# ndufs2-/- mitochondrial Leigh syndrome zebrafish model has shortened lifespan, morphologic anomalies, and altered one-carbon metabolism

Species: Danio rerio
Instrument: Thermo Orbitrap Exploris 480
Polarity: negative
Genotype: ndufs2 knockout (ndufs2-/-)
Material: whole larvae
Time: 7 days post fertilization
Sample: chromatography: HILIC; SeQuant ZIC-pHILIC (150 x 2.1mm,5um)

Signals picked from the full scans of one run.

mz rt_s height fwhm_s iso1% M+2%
132.042 498 9.5e6 4 - -
334.126 498 4.2e6 7 12 -
128.036 500 1.1e7 20 - -
175.048 503 3.5e7 10 5 1
351.102 503 1.8e7 9 9 -
89.036 503 1.2e7 9 2 -
373.084 503 4.6e6 10 9 -
89.036 504 1.2e7 9 2 -
89.025 504 6.7e6 10 - -
110.986 504 3.7e6 6 - -
188.057 504 3.1e6 4 - -
132.042 506 2.2e7 9 3 -
291.084 506 1.2e7 7 10 2
449.093 506 2.7e6 7 11 -
273.039 507 4.5e7 9 7 2
302.100 507 3.8e6 9 9 -
329.031 507 3.1e6 11 11 -
161.046 508 8.8e6 11 9 -
231.063 510 6.4e6 9 8 2
188.057 511 3.6e7 6 7 1
140.012 513 1.4e7 4 - -
261.073 513 3.4e6 10 11 3
275.125 514 1.1e8 6 0 1
171.007 514 7.8e6 4 - -
297.107 514 5.0e6 6 15 -
382.101 514 4.9e6 10 15 -
191.020 514 3.6e6 29 - -
276.129 516 1.4e7 10 6 1
257.115 516 1.4e7 9 11 1
130.088 516 4.2e6 9 - -
116.072 516 3.3e6 20 - -
416.145 516 3.3e6 7 13 -
140.012 517 2.9e7 4 - -
179.056 517 5.6e6 6 - -
239.078 517 3.6e6 13 14 -
281.031 517 2.7e6 9 - -
174.041 518 1.7e8 6 - -
131.035 518 1.5e7 13 6 1
447.139 518 6.2e6 7 15 -
171.007 520 5.0e7 7 3 1
